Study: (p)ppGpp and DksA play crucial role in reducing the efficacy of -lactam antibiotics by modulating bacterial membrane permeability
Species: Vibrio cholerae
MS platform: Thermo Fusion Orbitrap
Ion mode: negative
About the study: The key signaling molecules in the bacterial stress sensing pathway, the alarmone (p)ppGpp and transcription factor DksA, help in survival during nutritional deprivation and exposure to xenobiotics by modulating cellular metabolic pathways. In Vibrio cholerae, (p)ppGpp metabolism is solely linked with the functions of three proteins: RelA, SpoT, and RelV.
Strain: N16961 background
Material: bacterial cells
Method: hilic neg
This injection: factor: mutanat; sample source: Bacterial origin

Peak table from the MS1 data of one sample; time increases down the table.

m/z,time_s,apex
158.9390,230,8.7e3
331.9808,230,6.6e3
357.7189,230,5.5e3
486.5542,230,5.4e3
303.9333,230,5.1e3
364.0667,230,5.0e3
297.9074,232,5.3e4
299.9046,232,3.8e4
234.0036,232,3.5e4
259.9515,232,3.4e4
248.0192,232,2.3e4
120.9276,232,1.8e4
225.9718,232,1.7e4
560.8634,232,1.5e4
283.9306,232,1.1e4
168.8575,232,1.0e4
556.4921,232,9.6e3
373.8373,232,8.0e3
523.6995,232,7.8e3
317.9651,232,7.6e3
244.7876,232,7.5e3
248.9734,232,7.4e3
108.0215,232,7.2e3
276.8248,232,6.7e3
521.7026,232,6.6e3
113.0606,232,5.9e3
707.5418,232,5.9e3
339.0477,232,5.4e3
350.0511,232,5.4e3
362.9004,232,5.2e3
372.9884,232,5.1e3
118.0409,232,4.9e3
333.8841,234,6.2e4
118.9306,234,5.1e4
94.9249,234,4.3e4
188.0158,234,4.0e4
135.9208,234,3.5e4
319.9073,234,2.9e4
257.8195,234,2.7e4
316.7230,234,2.6e4
119.9468,234,2.3e4
408.6268,234,1.9e4
307.9362,234,1.7e4
480.5622,234,1.6e4
243.9776,234,1.5e4
208.0008,234,1.5e4
281.9334,234,1.4e4
208.0477,234,1.2e4
250.9732,234,1.2e4
301.9020,234,1.1e4
137.9178,234,1.0e4
562.8605,234,1.0e4
245.9746,234,1.0e4
262.7591,234,9.7e3
290.8406,234,8.7e3
96.9219,234,7.3e3
371.8399,234,7.2e3
229.0486,234,6.6e3
708.7286,234,5.6e3
690.3806,234,5.6e3
214.9600,234,5.3e3
209.8536,234,5.2e3
128.9594,235,6.2e4
258.7643,235,6.0e4
101.0606,235,5.8e4
278.0551,235,5.6e4
332.6970,235,5.3e4
334.6942,235,4.7e4
135.0311,235,4.5e4
256.7672,235,4.4e4
330.6998,235,3.4e4
302.0663,235,3.3e4
182.8345,235,3.2e4
255.8224,235,2.9e4
181.0479,235,2.9e4
211.0013,235,2.2e4
250.1451,235,1.8e4
336.1586,235,1.6e4
242.7904,235,1.5e4
314.7260,235,1.4e4
102.9567,235,1.3e4
112.8970,235,1.2e4
329.1528,235,1.2e4
484.5567,235,1.2e4
321.9044,235,1.2e4
304.0634,235,1.1e4
410.6242,235,9.9e3
130.9573,235,9.9e3
115.9205,235,9.2e3
359.7161,235,9.1e3
196.0476,235,9.1e3
268.7933,235,8.8e3
466.5855,235,8.0e3
266.7961,235,7.7e3
382.8864,235,6.9e3
360.9032,235,6.3e3
285.7834,235,6.0e3
361.7135,235,5.7e3
167.8775,235,5.5e3
212.0751,235,5.2e3
406.6296,237,1.8e4
318.7202,237,1.7e4
482.5594,237,1.5e4
146.9658,237,1.3e4
180.0162,237,1.3e4
288.1567,237,1.0e4
392.6527,237,9.8e3
390.6556,237,9.6e3
404.6324,237,8.6e3
121.9438,237,7.9e3
283.7862,237,7.5e3
218.0297,237,7.2e3
558.4892,237,7.2e3
409.8139,237,6.3e3
406.9495,237,5.9e3
277.9923,237,5.4e3
134.0188,237,5.2e3
706.3545,237,5.1e3
93.0456,239,1.7e4
543.9582,239,1.3e4
162.9398,239,9.2e3
139.9754,239,7.9e3
545.9554,239,7.5e3
116.0796,239,6.0e3
542.5155,239,5.9e3
342.7258,239,5.6e3
200.1737,239,5.3e3
327.0949,241,2.3e4
135.9709,241,1.4e4
180.0526,241,8.0e3
153.0305,241,7.9e3
694.6309,241,7.0e3
340.0222,241,6.4e3
159.0298,241,6.1e3
163.0400,241,5.3e3
173.0042,241,5.1e3
159.0661,242,1.3e4
296.0737,242,1.3e4
154.0369,242,9.5e3
184.0251,242,6.9e3
300.8693,242,6.5e3
127.0147,242,6.3e3
102.0640,242,5.3e3
244.9982,244,1.1e4
750.5918,244,6.3e3
348.9253,244,5.9e3
376.9345,246,2.8e4
618.7008,246,2.1e4
402.9374,246,1.5e4
419.9275,246,9.0e3
245.0785,246,7.4e3
500.9144,246,6.5e3
567.7925,246,5.5e3
466.8410,248,6.0e4
344.9686,248,4.7e4
542.7709,248,4.3e4
398.1306,248,3.7e4
544.7682,248,2.9e4
452.8644,248,2.3e4
185.0220,248,2.2e4
396.9030,248,2.0e4
526.7970,248,1.9e4
118.9181,248,1.8e4
690.6364,248,1.6e4
156.0665,248,1.2e4
602.7269,248,1.2e4
489.1130,248,1.2e4
479.1286,248,1.1e4
674.6621,248,1.1e4
620.6981,248,1.0e4
546.7657,248,9.8e3
736.8708,248,8.5e3
766.5661,248,8.5e3
824.7803,248,8.3e3
764.5686,248,7.7e3
688.6391,248,6.9e3
748.5948,248,5.8e3
330.0210,248,5.7e3
886.7337,248,5.3e3
187.0379,248,5.2e3
303.0020,250,4.9e4
152.9957,250,2.8e4
600.1563,250,2.6e4
378.9317,250,1.9e4
750.8475,250,1.8e4
513.0758,250,1.6e4
826.7777,250,1.4e4
528.7942,250,1.4e4
734.8738,250,1.3e4
692.6336,250,1.3e4
363.1200,250,1.2e4
417.1014,250,1.1e4
598.7326,250,7.9e3
136.8929,250,7.3e3
421.1468,250,6.8e3
72.0089,250,6.8e3
884.7364,250,5.9e3
513.1239,250,5.6e3
420.2507,250,5.4e3
343.0204,251,6.1e4
